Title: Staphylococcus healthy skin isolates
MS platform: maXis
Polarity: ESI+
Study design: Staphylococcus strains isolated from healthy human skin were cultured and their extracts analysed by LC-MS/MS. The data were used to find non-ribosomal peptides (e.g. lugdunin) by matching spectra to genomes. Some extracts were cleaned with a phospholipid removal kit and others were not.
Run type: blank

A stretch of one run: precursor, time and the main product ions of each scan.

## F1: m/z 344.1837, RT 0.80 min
116.0715 ... 100 / 344.1875 ... 92 / 201.1245 ... 72 / 118.0799 ... 36 / 227.0931 ... 29 / 229.1181 ... 27 / 314.0033 ... 23 / 215.0889 ... 22 / 163.0567 ... 20 / 197.1277 ... 20 / 327.1954 ... 18 / 264.1028 ... 13 / 183.1063 ... 13 / 144.0800 ... 8 / 230.8060 ... 5

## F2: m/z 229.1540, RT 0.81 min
169.0821 ... 100 / 211.1077 ... 94 / 112.0817 ... 66 / 181.0999 ... 53 / 122.9877 ... 43 / 205.9542 ... 37 / 211.1355 ... 33 / 205.9268 ... 26 / 212.2297 ... 18 / 212.1286 ... 14 / 212.0708 ... 13

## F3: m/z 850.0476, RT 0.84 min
808.0084 ... 100 / 850.0377 ... 38 / 809.0048 ... 19 / 675.9760 ... 14 / 675.9406 ... 11 / 808.9394 ... 9 / 299.9175 ... 8 / 525.5444 ... 7 / 695.9879 ... 7 / 655.9637 ... 6 / 184.9760 ... 6 / 451.9583 ... 6 / 810.0041 ... 6 / 359.8621 ... 6 / 807.8773 ... 6 / 500.9727 ... 6 / 233.1269 ... 5 / 239.0747 ... 5 / 337.9606 ... 5 / 246.9114 ... 5 / 807.8216 ... 5 / 277.9496 ... 4 / 563.9716 ... 4 / 245.9339 ... 4 / 317.9490 ... 4 / 543.9552 ... 4 / 340.9286 ... 4 / 584.9868 ... 4 / 432.9292 ... 4 / 212.9017 ... 4 / 248.9207 ... 4 / 310.8799 ... 4 / 564.9800 ... 4 / 414.3141 ... 4 / 604.2818 ... 3 / 257.9394 ... 3

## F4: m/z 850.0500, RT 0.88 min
808.0049 ... 100 / 850.0426 ... 33 / 809.0138 ... 21 / 807.9094 ... 19 / 675.9977 ... 15 / 808.9632 ... 12 / 655.9708 ... 9 / 236.9603 ... 8 / 245.9361 ... 7 / 765.9512 ... 6 / 807.8246 ... 6 / 230.9303 ... 6 / 368.9861 ... 6 / 411.9357 ... 5 / 299.9402 ... 5 / 768.9233 ... 5 / 615.8903 ... 5 / 694.9824 ... 5 / 431.8037 ... 5 / 607.9455 ... 5 / 249.9262 ... 5 / 432.9554 ... 5 / 544.9730 ... 4 / 694.4622 ... 4 / 317.9455 ... 4 / 225.9243 ... 4 / 247.9064 ... 4 / 478.4174 ... 4 / 523.9507 ... 4 / 223.1094 ... 4 / 271.9312 ... 4 / 551.7192 ... 4 / 319.9301 ... 4 / 339.9353 ... 4 / 212.9198 ... 4 / 193.9606 ... 4

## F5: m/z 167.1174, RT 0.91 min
162.0000 ... 100 / 143.9979 ... 99 / 152.8490 ... 38 / 163.9470 ... 20 / 152.0220 ... 17

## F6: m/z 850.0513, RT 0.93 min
807.9885 ... 100 / 850.0417 ... 37 / 809.0137 ... 23 / 245.9335 ... 11 / 807.8921 ... 9 / 563.9514 ... 8 / 810.0020 ... 8 / 675.9745 ... 7 / 319.9345 ... 7 / 299.9404 ... 6 / 348.9836 ... 6 / 675.9155 ... 6 / 516.4347 ... 6 / 471.9431 ... 6 / 623.9556 ... 5 / 655.9788 ... 5 / 309.9848 ... 5 / 329.9794 ... 5 / 808.9553 ... 5 / 368.9137 ... 5 / 247.9709 ... 5 / 583.9839 ... 5 / 558.6147 ... 4 / 304.9281 ... 4 / 400.8453 ... 4 / 227.9219 ... 4 / 368.9682 ... 4 / 503.9725 ... 4 / 287.9204 ... 4 / 438.9160 ... 4 / 208.9312 ... 4 / 314.0767 ... 3 / 520.8698 ... 3 / 470.1507 ... 3 / 678.9570 ... 3 / 268.9112 ... 3

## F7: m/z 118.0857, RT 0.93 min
118.0876 ... 100 / 118.0634 ... 32 / 118.0285 ... 7 / 118.3878 ... 6

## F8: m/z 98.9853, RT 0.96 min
98.9817 ... 100

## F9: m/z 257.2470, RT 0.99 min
197.1251 ... 100 / 198.1318 ... 20 / 197.0931 ... 19 / 145.1040 ... 16 / 169.1348 ... 16 / 202.1891 ... 16 / 111.1174 ... 16 / 130.0416 ... 16 / 123.1156 ... 15 / 187.9848 ... 15 / 144.0608 ... 13

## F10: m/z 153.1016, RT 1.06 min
153.1050 ... 100 / 91.0464 ... 12 / 123.0944 ... 11

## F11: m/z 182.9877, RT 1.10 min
159.9724 ... 100 / 159.9496 ... 42 / 100.9387 ... 25 / 141.9576 ... 22 / 177.9726 ... 22 / 160.9624 ... 18 / 165.1043 ... 16 / 106.9392 ... 13 / 97.9654 ... 12 / 178.9866 ... 10 / 179.9550 ... 10

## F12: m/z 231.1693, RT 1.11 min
231.1668 ... 100 / 86.0993 ... 33 / 182.1056 ... 20 / 206.8732 ... 20 / 170.9977 ... 16 / 131.0870 ... 16 / 98.9734 ... 15 / 148.9707 ... 15 / 175.1179 ... 13 / 214.0452 ... 12 / 213.1626 ... 11 / 170.0549 ... 11 / 173.0758 ... 10 / 183.0882 ... 5

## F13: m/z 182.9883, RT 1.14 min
159.9676 ... 100 / 177.9827 ... 30 / 141.9554 ... 14 / 159.9422 ... 14 / 160.9690 ... 4

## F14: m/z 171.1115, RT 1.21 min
157.0971 ... 100 / 167.0992 ... 100 / 143.9948 ... 83 / 120.0186 ... 62 / 149.9426 ... 51

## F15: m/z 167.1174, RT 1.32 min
167.1179 ... 100 / 162.0199 ... 12 / 143.9928 ... 11 / 109.0794 ... 10 / 84.9601 ... 9 / 162.9762 ... 9 / 120.0831 ... 8 / 134.0618 ... 8 / 139.1111 ... 8 / 144.9414 ... 7 / 123.8820 ... 3

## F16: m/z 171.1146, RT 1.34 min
125.0973 ... 100 / 143.0272 ... 79 / 143.1145 ... 66 / 165.9975 ... 66 / 126.0770 ... 40

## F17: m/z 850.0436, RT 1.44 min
807.9998 ... 100 / 850.0342 ... 45 / 809.0085 ... 19 / 807.9191 ... 15 / 675.9585 ... 12 / 451.9543 ... 9 / 655.9717 ... 7 / 248.9138 ... 7 / 359.9219 ... 6 / 441.9988 ... 6 / 543.9572 ... 6 / 635.9365 ... 5 / 221.9477 ... 5 / 807.8331 ... 5 / 563.9648 ... 5 / 583.9678 ... 4 / 337.9413 ... 4 / 340.9379 ... 4 / 477.0563 ... 4 / 332.9851 ... 4 / 431.8569 ... 4 / 810.9523 ... 4 / 544.9694 ... 3 / 185.1323 ... 3 / 676.9948 ... 3 / 810.0081 ... 3 / 257.9571 ... 3 / 543.9875 ... 3 / 329.9401 ... 3 / 349.9862 ... 3 / 279.9771 ... 3

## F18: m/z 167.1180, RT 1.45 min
167.1154 ... 100 / 149.1002 ... 37 / 149.0147 ... 30 / 162.0047 ... 24

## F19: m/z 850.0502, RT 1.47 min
807.9960 ... 100 / 850.0441 ... 41 / 809.0186 ... 17 / 675.9813 ... 12 / 675.9380 ... 11 / 808.9764 ... 10 / 248.9235 ... 8 / 807.9011 ... 6 / 543.9100 ... 6 / 564.8673 ... 5 / 451.9231 ... 5 / 299.9154 ... 4 / 345.9603 ... 4 / 565.9174 ... 4 / 449.9412 ... 4 / 635.9639 ... 4 / 268.9273 ... 4 / 269.2141 ... 4 / 807.8322 ... 4 / 810.0014 ... 4 / 438.9323 ... 4 / 807.6226 ... 4 / 297.9321 ... 4 / 564.9702 ... 4 / 451.9558 ... 3 / 521.8764 ... 3 / 470.0219 ... 3 / 563.9148 ... 3 / 247.9360 ... 3 / 317.9267 ... 3 / 340.8857 ... 3 / 245.9398 ... 3 / 300.9402 ... 3 / 564.9926 ... 3 / 583.9265 ... 3 / 655.9872 ... 3

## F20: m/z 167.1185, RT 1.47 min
167.1180 ... 100 / 84.9588 ... 18 / 121.0726 ... 16 / 125.9913 ... 15 / 143.9884 ... 11

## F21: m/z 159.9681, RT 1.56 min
118.0672 ... 100 / 86.0952 ... 29 / 120.0561 ... 12

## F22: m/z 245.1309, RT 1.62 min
245.1331 ... 100 / 98.0604 ... 17 / 185.1260 ... 15 / 203.0326 ... 15 / 204.9288 ... 11 / 130.0708 ... 8 / 226.9489 ... 7 / 227.0715 ... 6 / 185.0719 ... 5

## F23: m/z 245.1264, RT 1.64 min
245.1261 ... 100 / 147.0753 ... 46 / 98.0597 ... 23 / 235.0714 ... 19 / 216.0352 ... 17 / 217.1284 ... 15

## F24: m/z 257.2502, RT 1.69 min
197.1219 ... 100 / 244.1588 ... 34 / 117.0960 ... 24 / 145.1243 ... 24 / 101.0593 ... 17

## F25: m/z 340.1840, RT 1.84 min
244.1306 ... 100 / 227.1048 ... 25 / 110.0698 ... 16 / 101.0683 ... 16 / 287.1234 ... 15 / 222.1132 ... 14 / 226.1160 ... 14 / 111.0759 ... 14 / 147.0799 ... 13 / 161.0836 ... 13 / 266.1258 ... 12 / 121.0587 ... 12 / 147.0524 ... 12 / 221.0856 ... 11 / 115.0689 ... 11 / 249.0966 ... 11 / 192.9396 ... 11 / 219.0885 ... 11 / 288.1158 ... 11 / 130.0500 ... 10 / 323.1523 ... 10 / 169.0664 ... 10 / 305.1528 ... 10 / 305.1174 ... 10 / 245.1131 ... 9 / 276.0415 ... 9 / 298.1438 ... 9 / 220.0923 ... 9 / 324.1549 ... 9 / 130.0881 ... 8 / 204.0801 ... 8 / 254.0680 ... 8 / 267.1272 ... 8 / 288.0956 ... 8 / 331.2349 ... 8 / 243.8931 ... 8

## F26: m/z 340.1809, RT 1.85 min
244.1299 ... 100 / 227.1027 ... 31 / 147.0737 ... 24 / 110.0720 ... 20 / 288.1088 ... 18 / 155.0895 ... 15 / 249.1065 ... 14 / 115.0868 ... 12 / 323.1482 ... 11 / 305.1392 ... 11 / 267.1231 ... 9 / 226.1106 ... 9 / 266.1160 ... 9 / 245.1265 ... 8 / 101.0631 ... 7 / 228.1073 ... 7 / 190.0615 ... 7 / 235.0381 ... 7 / 276.1663 ... 7 / 115.0694 ... 7 / 326.0873 ... 7 / 266.0826 ... 6 / 271.1940 ... 6 / 243.2708 ... 6 / 332.1826 ... 6 / 116.0880 ... 5 / 269.0934 ... 5 / 75.8741 ... 5 / 114.9828 ... 5 / 245.0556 ... 5 / 324.1597 ... 5 / 308.1710 ... 5 / 102.0669 ... 5 / 244.0254 ... 5 / 287.1330 ... 5 / 306.1320 ... 5

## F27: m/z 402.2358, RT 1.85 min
402.2414 ... 100 / 232.1235 ... 41 / 270.1719 ... 36 / 384.2187 ... 31 / 133.0611 ... 28 / 157.0909 ... 24 / 133.0385 ... 23 / 171.0930 ... 20 / 300.1828 ... 20 / 289.1510 ... 20 / 385.1377 ... 19 / 229.1103 ... 19 / 187.0542 ... 18 / 272.0312 ... 17 / 171.1150 ... 15 / 381.0599 ... 15 / 246.1344 ... 14 / 289.1025 ... 14 / 286.1549 ... 13 / 272.1546 ... 11 / 215.7934 ... 5 / 309.1057 ... 5 / 290.0864 ... 4

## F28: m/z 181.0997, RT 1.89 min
181.0995 ... 100 / 163.0825 ... 56 / 86.0935 ... 54 / 138.0928 ... 52 / 137.1034 ... 38 / 164.0093 ... 32 / 159.9728 ... 28 / 174.7936 ... 14

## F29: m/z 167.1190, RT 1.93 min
167.1189 ... 100 / 162.0052 ... 14 / 139.0763 ... 13 / 151.0954 ... 6

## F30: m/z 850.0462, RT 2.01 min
807.9967 ... 100 / 850.0541 ... 43 / 808.9990 ... 30 / 675.9676 ... 29 / 807.8963 ... 15 / 583.9506 ... 12 / 563.9641 ... 11 / 319.9280 ... 9 / 324.9240 ... 7 / 471.9642 ... 7 / 236.9604 ... 7 / 543.9579 ... 7 / 246.9152 ... 6 / 154.9971 ... 6 / 453.9630 ... 6 / 411.9474 ... 6 / 676.9628 ... 6 / 339.9482 ... 6 / 561.9174 ... 6 / 449.0736 ... 6 / 397.0559 ... 5 / 461.9690 ... 5 / 482.9872 ... 5 / 431.9379 ... 5 / 495.4469 ... 5 / 487.9077 ... 5 / 231.1039 ... 5 / 299.9130 ... 5 / 393.0934 ... 4 / 688.0962 ... 4 / 693.9988 ... 4 / 618.2826 ... 4 / 802.6282 ... 4 / 708.8727 ... 4 / 728.8731 ... 4 / 768.0073 ... 4

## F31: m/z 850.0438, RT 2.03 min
807.9968 ... 100 / 850.0521 ... 28 / 809.0155 ... 18 / 245.9345 ... 16 / 808.9649 ... 14 / 807.9033 ... 10 / 451.9576 ... 8 / 655.9844 ... 8 / 563.9182 ... 8 / 248.9205 ... 8 / 299.9217 ... 8 / 544.9337 ... 7 / 810.0100 ... 6 / 836.0146 ... 6 / 299.9471 ... 6 / 675.9803 ... 6 / 175.9887 ... 5 / 543.9513 ... 5 / 247.9432 ... 5 / 563.9857 ... 5 / 254.9535 ... 5 / 253.9226 ... 4 / 457.1546 ... 4 / 153.9675 ... 4 / 452.9728 ... 4 / 544.9865 ... 4 / 346.0555 ... 4 / 653.7496 ... 4 / 676.9506 ... 4 / 319.9318 ... 4 / 357.9530 ... 4 / 234.9199 ... 4 / 267.0460 ... 4 / 215.1396 ... 4 / 236.9613 ... 4 / 337.9544 ... 3

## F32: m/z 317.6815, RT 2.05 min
136.0768 ... 100 / 244.1308 ... 77 / 292.1650 ... 66 / 147.0736 ... 61 / 244.1639 ... 55 / 256.1679 ... 53 / 227.0963 ... 38 / 245.1291 ... 38 / 129.0978 ... 33 / 309.1642 ... 31 / 275.1317 ... 26 / 226.1621 ... 24 / 137.0800 ... 24 / 115.0893 ... 24 / 119.0501 ... 24 / 130.1007 ... 22 / 283.1608 ... 22 / 187.1088 ... 22 / 217.1379 ... 22 / 233.1298 ... 22 / 130.0505 ... 22 / 91.0463 ... 21 / 286.1680 ... 21 / 179.0890 ... 20 / 198.1283 ... 20 / 229.1638 ... 20 / 214.1537 ... 19 / 175.1391 ... 18 / 255.0931 ... 18 / 272.1336 ... 18 / 300.1706 ... 18 / 255.1164 ... 18 / 219.1167 ... 17 / 247.1296 ... 17 / 210.1626 ... 17 / 257.1624 ... 16

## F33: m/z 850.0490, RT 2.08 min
807.9975 ... 100 / 850.0499 ... 30 / 675.9987 ... 17 / 809.0135 ... 10 / 348.9764 ... 8 / 319.9505 ... 7 / 543.9576 ... 7 / 583.9771 ... 7 / 328.9773 ... 6 / 677.0015 ... 6 / 319.9169 ... 5 / 451.9550 ... 5 / 376.1808 ... 5 / 234.9663 ... 5 / 458.1829 ... 5 / 268.8763 ... 5 / 391.9234 ... 5 / 246.9249 ... 5 / 236.9641 ... 5 / 655.9801 ... 4 / 807.8011 ... 4 / 267.9154 ... 4 / 185.1287 ... 4 / 369.0535 ... 4 / 255.0966 ... 4 / 451.9010 ... 4 / 359.9654 ... 4 / 228.9117 ... 4 / 266.1209 ... 4 / 295.9309 ... 4 / 565.0334 ... 4 / 256.9693 ... 4 / 236.9326 ... 4 / 291.9337 ... 4 / 439.1906 ... 4 / 581.2057 ... 3

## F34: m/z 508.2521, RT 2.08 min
508.2483 ... 100 / 227.1070 ... 26 / 209.1089 ... 21 / 293.0332 ... 19 / 391.2007 ... 19 / 192.0997 ... 14 / 419.1919 ... 14 / 449.0900 ... 14 / 505.2347 ... 14 / 505.7036 ... 14 / 213.1142 ... 13 / 209.1691 ... 12 / 393.1922 ... 12 / 347.0670 ... 11 / 224.9337 ... 11 / 506.2296 ... 11 / 228.0905 ... 10 / 257.1541 ... 10 / 209.0863 ... 10 / 234.0762 ... 10 / 316.1946 ... 10 / 361.1640 ... 9 / 478.2509 ... 9 / 506.2573 ... 7 / 492.2473 ... 7 / 281.1420 ... 7 / 437.2241 ... 7 / 86.0562 ... 6 / 489.1830 ... 4 / 230.0724 ... 4

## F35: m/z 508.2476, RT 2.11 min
508.2522 ... 100 / 391.1896 ... 14 / 227.0977 ... 12 / 408.6813 ... 11 / 262.9909 ... 10 / 110.0717 ... 10 / 315.1518 ... 9 / 284.1863 ... 9 / 299.0379 ... 8 / 197.1228 ... 8 / 229.1499 ... 8 / 319.1246 ... 8 / 506.2264 ... 8 / 411.1854 ... 8 / 325.1902 ... 7 / 472.1913 ... 7 / 213.1346 ... 7 / 217.1240 ... 7 / 336.1912 ... 6 / 389.2488 ... 6 / 157.1302 ... 6 / 484.2155 ... 5 / 269.0954 ... 4 / 407.2332 ... 4 / 392.1944 ... 4 / 279.1252 ... 3 / 187.1032 ... 2

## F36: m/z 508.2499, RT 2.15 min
508.2524 ... 100 / 227.1153 ... 26 / 391.2042 ... 15 / 110.0668 ... 9 / 93.0429 ... 9 / 419.1734 ... 6 / 419.1982 ... 6 / 205.1258 ... 6 / 230.1102 ... 6 / 213.1230 ... 4 / 372.1844 ... 4 / 462.2571 ... 4 / 217.0887 ... 4 / 334.1605 ... 4 / 328.9731 ... 4 / 417.2338 ... 4 / 401.2047 ... 4 / 229.0997 ... 4 / 199.0721 ... 3 / 375.2254 ... 3 / 438.2093 ... 3 / 490.2054 ... 3 / 210.0865 ... 3 / 490.1572 ... 3 / 248.1185 ... 3 / 254.1500 ... 3 / 358.2090 ... 3 / 278.1298 ... 3 / 246.1497 ... 3 / 349.2032 ... 3 / 261.1074 ... 3 / 229.0103 ... 3 / 485.2028 ... 3 / 387.1821 ... 3 / 388.8543 ... 3 / 274.1469 ... 3

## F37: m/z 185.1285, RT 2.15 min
185.1311 ... 100 / 140.0683 ... 17 / 158.1284 ... 14 / 139.1175 ... 14 / 161.0958 ... 13 / 97.0594 ... 9

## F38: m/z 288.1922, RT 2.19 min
288.1962 ... 100 / 86.0939 ... 77 / 171.0974 ... 46 / 250.0686 ... 30 / 129.0668 ... 28 / 185.0796 ... 23 / 213.0961 ... 22 / 270.1879 ... 22 / 118.0866 ... 21 / 189.0689 ... 21 / 120.0708 ... 21 / 269.0262 ... 20 / 120.0393 ... 18 / 146.9220 ... 18 / 175.1105 ... 18 / 143.1164 ... 16 / 175.0804 ... 16 / 269.2496 ... 16 / 235.1008 ... 15 / 243.0902 ... 9 / 224.2004 ... 8

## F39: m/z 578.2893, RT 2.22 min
229.1221 ... 100 / 229.1520 ... 98 / 376.1823 ... 90 / 268.1299 ... 86 / 350.1376 ... 80 / 350.1165 ... 76 / 263.1162 ... 69 / 351.1573 ... 58 / 314.1702 ... 52 / 341.1749 ... 50 / 201.1029 ... 49 / 294.1747 ... 48 / 260.0822 ... 48 / 312.1955 ... 47 / 351.1210 ... 47 / 243.1399 ... 46 / 489.2266 ... 42 / 313.1422 ... 41 / 217.1150 ... 41 / 286.1272 ... 40 / 455.2260 ... 39 / 126.0471 ... 38 / 239.1425 ... 38 / 314.6582 ... 38 / 209.0421 ... 36 / 209.0811 ... 36 / 269.1176 ... 36 / 236.0390 ... 35 / 251.9963 ... 35 / 188.0358 ... 34 / 245.0787 ... 34 / 332.1722 ... 34 / 363.1373 ... 34 / 228.1825 ... 34 / 395.8499 ... 34 / 576.3130 ... 34

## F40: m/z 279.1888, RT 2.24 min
116.0693 ... 100 / 230.1424 ... 21 / 234.9139 ... 11 / 212.1393 ... 10 / 138.0934 ... 9 / 232.1258 ... 9 / 129.0884 ... 9 / 233.0341 ... 9 / 183.1513 ... 9 / 186.1759 ... 7 / 253.0795 ... 7 / 237.1225 ... 6 / 257.1699 ... 5 / 162.2057 ... 4 / 185.1224 ... 4 / 261.1711 ... 3
